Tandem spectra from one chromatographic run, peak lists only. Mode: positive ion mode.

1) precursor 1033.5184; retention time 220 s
[435.1880, 100] [599.3395, 99] [1033.5221, 67] [506.2276, 41] [600.3403, 27] [486.2542, 23] [528.3010, 22] [436.1911, 21]
[581.3287, 15] [415.2170, 13]

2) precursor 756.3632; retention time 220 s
[756.3658, 100] [754.3505, 18] [229.1558, 16] [752.3680, 14] [215.1390, 14] [642.3506, 14] [203.1077, 11] [754.4267, 10]
[217.1167, 10] [279.1343, 9]

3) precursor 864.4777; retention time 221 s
[864.4807, 100] [662.3474, 31] [775.4362, 27] [244.1282, 23] [129.1070, 19] [542.2892, 19] [387.1836, 15] [663.3511, 14]
[515.2828, 13] [478.2970, 11]

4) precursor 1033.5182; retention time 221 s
[435.1877, 100] [599.3397, 87] [1033.5260, 51] [506.2296, 46] [581.3290, 29] [486.2556, 26] [600.3423, 26] [436.1949, 26]
[507.2334, 22] [528.3011, 22]

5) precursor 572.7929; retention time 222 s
[357.2121, 100] [230.0776, 63] [189.1254, 56] [243.1446, 44] [356.2217, 40] [86.1003, 40] [155.0853, 36] [215.1399, 34]
[129.1033, 33] [359.1182, 32]

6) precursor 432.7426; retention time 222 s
[129.1051, 100] [244.1278, 78] [226.1182, 64] [216.1230, 63] [173.1296, 59] [159.0785, 55] [201.1240, 35] [131.0845, 30]
[391.1964, 29] [233.1653, 28]

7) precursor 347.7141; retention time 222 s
[251.1505, 100] [223.1560, 70] [110.0752, 59] [86.1014, 25] [344.1709, 21] [178.1347, 18] [132.1044, 15] [233.1402, 10]
[195.0892, 10] [252.1550, 10]

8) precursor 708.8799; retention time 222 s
[243.1329, 100] [261.1448, 94] [708.8839, 81] [230.1138, 53] [545.2537, 36] [528.2278, 34] [486.2582, 29] [429.1645, 25]
[700.3795, 22] [262.1494, 20]

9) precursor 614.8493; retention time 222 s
[229.1189, 100] [244.1288, 70] [201.1249, 46] [502.2656, 26] [387.1835, 18] [217.1548, 15] [486.2512, 15] [258.1429, 15]
[229.1561, 13] [183.1488, 13]

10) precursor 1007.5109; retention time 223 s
[1007.5175, 100] [651.3066, 43] [652.3024, 11] [1005.4923, 10] [263.1422, 10] [538.2202, 8] [217.1169, 8] [1003.5019, 7]
[357.2107, 7] [204.0827, 7]

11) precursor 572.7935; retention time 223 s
[357.2126, 100] [155.0842, 50] [229.1565, 44] [226.1204, 44] [215.1391, 38] [132.1056, 38] [342.2061, 35] [403.1955, 31]
[189.1272, 28] [213.1598, 27]

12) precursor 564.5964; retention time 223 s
[237.1230, 100] [265.1171, 28] [136.0782, 17] [235.1193, 15] [238.1272, 14] [110.0757, 12] [120.0841, 12] [229.1174, 9]
[143.1226, 7] [101.0764, 7]

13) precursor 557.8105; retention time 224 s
[217.1374, 100] [215.1391, 53] [486.2904, 41] [245.1316, 34] [228.1340, 34] [272.1236, 14] [260.1967, 12] [104.0558, 11]
[172.1181, 10] [218.1401, 10]

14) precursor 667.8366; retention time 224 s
[357.2120, 100] [358.2008, 46] [226.1185, 22] [203.1410, 16] [666.3287, 15] [155.0844, 12] [403.1923, 11] [520.2557, 11]
[459.2395, 10] [229.1545, 10]

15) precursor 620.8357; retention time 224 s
[244.1307, 100] [341.2137, 99] [200.1406, 67] [187.0903, 54] [258.1228, 52] [286.1392, 47] [230.1295, 45] [357.2141, 45]
[143.1198, 43] [171.1147, 38]

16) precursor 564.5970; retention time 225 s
[237.1236, 100] [265.1182, 37] [238.1275, 21] [136.0785, 19] [120.0836, 16] [235.1189, 13] [229.1187, 11] [110.0740, 9]
[229.1546, 9] [183.1132, 8]

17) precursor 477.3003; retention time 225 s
[199.1813, 100] [227.1758, 96] [215.1396, 41] [263.1385, 41] [187.1444, 33] [284.1250, 33] [397.2077, 30] [86.1014, 16]
[120.0844, 16] [200.1850, 15]

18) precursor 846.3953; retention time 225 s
[542.2800, 100] [846.4043, 56] [443.2127, 46] [429.1973, 33] [543.2825, 24] [843.4329, 23] [328.1910, 21] [514.2932, 21]
[444.2153, 20] [844.4604, 20]

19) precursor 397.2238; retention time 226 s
[129.1063, 100] [244.1296, 80] [226.1188, 59] [173.1312, 52] [120.0849, 33] [207.1119, 25] [209.0935, 24] [201.1233, 22]
[159.0789, 19] [391.1953, 16]

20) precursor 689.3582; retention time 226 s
[262.1169, 100] [315.1657, 77] [159.0937, 73] [297.1555, 67] [428.2489, 67] [329.1826, 64] [400.2538, 60] [258.1450, 59]
[171.1153, 58] [245.0905, 48]

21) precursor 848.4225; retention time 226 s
[542.2802, 100] [443.2144, 41] [229.1546, 34] [807.9985, 31] [846.4174, 28] [846.8946, 21] [845.4022, 21] [543.2861, 19]
[444.2216, 18] [207.0671, 17]

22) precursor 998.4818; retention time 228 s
[998.4934, 100] [718.3478, 95] [817.4118, 76] [700.3252, 64] [799.3989, 54] [719.3439, 46] [619.2776, 42] [373.2071, 31]
[818.4213, 27] [601.2579, 25]

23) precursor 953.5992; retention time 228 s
[953.6116, 100] [229.1563, 26] [204.0884, 14] [207.0625, 14] [614.3589, 14] [263.1354, 12] [316.1342, 11] [951.5062, 11]
[511.2322, 11] [542.2259, 11]

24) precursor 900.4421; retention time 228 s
[229.1548, 100] [397.2459, 37] [896.5280, 23] [187.1078, 22] [230.1568, 17] [897.5211, 15] [898.4615, 14] [897.4186, 13]
[897.9656, 11] [571.2959, 8]

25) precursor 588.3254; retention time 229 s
[187.1459, 100] [215.1423, 38] [229.1545, 28] [228.1372, 20] [213.1575, 20] [120.0842, 19] [263.1393, 19] [260.1967, 19]
[147.1155, 17] [185.1651, 16]

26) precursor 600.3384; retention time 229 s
[345.1367, 100] [229.1539, 74] [327.1268, 64] [217.1358, 62] [187.0712, 58] [300.1498, 42] [440.2107, 41] [371.1895, 35]
[159.0799, 33] [185.1304, 32]

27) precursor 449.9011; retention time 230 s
[173.1308, 100] [187.1457, 74] [201.1236, 63] [120.0850, 56] [251.1224, 55] [228.0471, 41] [128.1091, 37] [171.1166, 33]
[86.1003, 31] [217.1193, 31]

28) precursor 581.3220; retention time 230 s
[213.1602, 100] [185.1663, 86] [312.2277, 49] [235.1441, 16] [344.1826, 13] [214.1631, 13] [186.1684, 10] [263.1369, 10]
[136.0787, 8] [313.2286, 8]

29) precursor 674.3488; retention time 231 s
[674.3535, 100] [263.1407, 27] [412.2512, 26] [672.3944, 20] [229.1553, 13] [120.0866, 13] [215.1400, 12] [229.1169, 12]
[147.0804, 12] [513.3032, 11]

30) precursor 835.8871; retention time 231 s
[835.8876, 100] [520.2547, 46] [635.2622, 39] [389.2112, 32] [522.1829, 31] [521.2593, 30] [791.4035, 27] [218.1508, 18]
[633.3360, 16] [722.2995, 16]

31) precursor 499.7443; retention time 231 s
[201.1242, 100] [278.1530, 17] [136.0780, 16] [380.1443, 15] [229.1190, 13] [202.1276, 9] [147.1157, 8] [217.0839, 8]
[183.1138, 6] [391.2381, 5]

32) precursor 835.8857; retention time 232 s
[835.8885, 100] [389.2134, 100] [520.2534, 83] [635.2656, 70] [522.1827, 57] [791.4060, 42] [722.2937, 34] [521.2582, 33]
[320.1248, 31] [833.4103, 26]

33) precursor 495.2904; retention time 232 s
[219.1508, 100] [120.0847, 70] [247.1446, 57] [229.1529, 28] [201.1242, 23] [175.1206, 20] [233.1641, 19] [220.1541, 15]
[234.1258, 15] [86.1027, 12]

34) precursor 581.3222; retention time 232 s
[213.1603, 100] [185.1653, 93] [312.2267, 40] [235.1460, 22] [136.0775, 21] [201.1236, 20] [263.1374, 18] [159.0955, 17]
[214.1627, 17] [120.0851, 17]

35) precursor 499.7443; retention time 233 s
[201.1240, 100] [380.1451, 19] [136.0787, 17] [278.1533, 14] [229.1190, 11] [202.1279, 9] [147.1148, 9] [183.1140, 7]
[217.0820, 7] [391.2361, 6]

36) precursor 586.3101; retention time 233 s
[185.1663, 100] [213.1605, 46] [173.0943, 16] [120.0849, 13] [186.1695, 12] [324.1450, 12] [145.1002, 11] [347.2272, 11]
[147.1151, 10] [214.1611, 7]

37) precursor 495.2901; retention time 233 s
[219.1499, 100] [120.0842, 68] [247.1443, 39] [201.1245, 23] [229.1565, 22] [233.1666, 19] [175.1197, 17] [243.1315, 16]
[220.1518, 14] [187.1066, 12]

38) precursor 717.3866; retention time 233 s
[299.1694, 100] [272.1602, 82] [215.1384, 80] [298.1749, 76] [197.1304, 56] [280.1653, 43] [446.2395, 33] [419.2246, 32]
[397.2408, 31] [472.2727, 31]

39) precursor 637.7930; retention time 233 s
[120.0846, 100] [300.1577, 52] [229.1549, 49] [129.1036, 44] [185.1665, 42] [187.1454, 41] [213.1589, 35] [215.1366, 34]
[263.1407, 31] [229.1206, 27]

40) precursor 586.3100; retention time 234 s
[185.1661, 100] [213.1604, 39] [120.0845, 21] [145.0991, 17] [173.0936, 16] [86.1022, 15] [147.1158, 12] [347.2249, 11]
[186.1693, 11] [314.2069, 8]

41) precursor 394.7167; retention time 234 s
[120.0852, 100] [242.1513, 97] [226.1185, 44] [169.1348, 43] [276.1320, 43] [197.1268, 42] [231.1130, 42] [370.2043, 38]
[86.1025, 35] [389.2194, 34]

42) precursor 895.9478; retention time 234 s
[493.2277, 100] [380.1464, 97] [895.9490, 75] [475.2255, 49] [494.2299, 37] [650.3485, 21] [251.1001, 20] [689.3521, 16]
[893.4479, 15] [215.1461, 15]

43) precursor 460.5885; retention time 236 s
[207.1138, 100] [244.1652, 60] [120.0841, 54] [235.1074, 50] [277.1168, 28] [129.1065, 24] [364.1445, 23] [187.1085, 22]
[244.1324, 19] [249.1214, 18]

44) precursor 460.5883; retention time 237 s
[207.1135, 100] [120.0832, 90] [244.1645, 49] [235.1084, 48] [129.1049, 40] [277.1175, 32] [159.1150, 31] [187.1092, 25]
[244.1309, 23] [364.1494, 20]

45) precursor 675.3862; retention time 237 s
[318.1287, 100] [300.1181, 64] [431.2148, 56] [673.3416, 49] [189.0878, 28] [199.1806, 22] [227.1748, 21] [413.2019, 21]
[171.0778, 20] [243.1381, 18]

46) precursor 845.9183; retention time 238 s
[244.1287, 100] [229.1554, 29] [727.4020, 18] [529.2625, 15] [245.1325, 13] [844.3840, 12] [843.3998, 12] [485.2724, 12]
[842.3819, 11] [807.9929, 11]

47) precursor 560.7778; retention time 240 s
[223.1082, 100] [380.1431, 90] [251.1021, 59] [398.1665, 58] [230.1571, 50] [229.1553, 42] [231.1703, 33] [215.1395, 31]
[261.1609, 28] [287.1346, 24]

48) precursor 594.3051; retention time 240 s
[229.1546, 100] [207.1136, 70] [243.1350, 64] [120.0835, 51] [235.1070, 49] [86.1023, 33] [197.1263, 28] [110.0753, 28]
[215.1397, 27] [187.1106, 23]

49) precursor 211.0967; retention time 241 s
[105.0380, 100] [149.0624, 13] [106.0416, 10] [77.0459, 6] [176.9796, 5]

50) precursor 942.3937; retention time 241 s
[942.3951, 100] [643.2510, 53] [756.3419, 39] [572.2202, 39] [501.1793, 36] [855.4141, 31] [473.1855, 19] [757.3503, 19]
[644.2599, 16] [815.2737, 15]

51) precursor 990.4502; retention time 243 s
[990.4565, 100] [186.1258, 12] [696.3406, 11] [825.3844, 9] [273.1534, 9] [348.1524, 8] [387.1685, 8] [533.2632, 7]
[730.3452, 5] [826.3828, 5]

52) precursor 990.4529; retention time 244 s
[990.4559, 100] [825.3669, 13] [387.1694, 12] [533.2736, 12] [273.1590, 11] [987.5129, 11] [186.1242, 11] [129.1037, 11]
[696.3206, 10] [175.1163, 8]

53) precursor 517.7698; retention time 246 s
[195.0886, 100] [226.1176, 45] [157.1366, 39] [355.2064, 37] [308.1701, 34] [284.1687, 33] [337.2522, 31] [126.0256, 30]
[110.0741, 30] [201.1265, 30]

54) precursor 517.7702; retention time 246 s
[195.0881, 100] [110.0769, 48] [120.0838, 39] [462.2676, 39] [155.0856, 35] [226.1211, 31] [157.1353, 29] [86.1006, 28]
[284.1714, 26] [355.2055, 24]

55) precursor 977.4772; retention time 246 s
[897.5190, 100] [898.5182, 45] [899.5298, 23] [207.0663, 10] [177.0569, 10] [780.4309, 8] [272.1736, 8] [781.4441, 8]
[187.1068, 8] [900.5123, 7]

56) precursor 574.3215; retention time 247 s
[215.1208, 100] [243.1168, 90] [356.1974, 48] [216.1261, 25] [185.1646, 25] [213.1584, 20] [229.1534, 19] [86.1018, 17]
[120.0828, 16] [110.0745, 15]

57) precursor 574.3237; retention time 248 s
[243.1163, 100] [215.1223, 85] [356.1968, 35] [185.1650, 20] [244.1191, 14] [357.2003, 12] [120.0870, 11] [216.1223, 11]
[86.1021, 10] [227.1015, 9]

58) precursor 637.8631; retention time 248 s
[227.1760, 100] [326.2416, 49] [199.1812, 44] [425.3094, 18] [199.1472, 16] [554.2435, 15] [228.1785, 12] [244.1637, 10]
[327.2440, 9] [489.3030, 8]

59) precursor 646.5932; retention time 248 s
[554.2456, 100] [462.2655, 81] [480.2746, 69] [195.0880, 38] [337.2511, 28] [644.0131, 25] [481.2821, 23] [538.2201, 23]
[555.2564, 22] [319.2405, 19]

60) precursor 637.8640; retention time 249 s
[227.1757, 100] [326.2428, 57] [244.1671, 52] [199.1822, 49] [554.2498, 41] [228.1812, 20] [425.3012, 15] [199.1492, 14]
[171.1468, 12] [555.2340, 12]

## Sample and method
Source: Mus musculus
Acquired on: maXis 4G
Extract: methanol-water (7:3)
Material: ileum
Treatment: PLT bile acid gavage
Title: Bile acids gavage experiment
Repository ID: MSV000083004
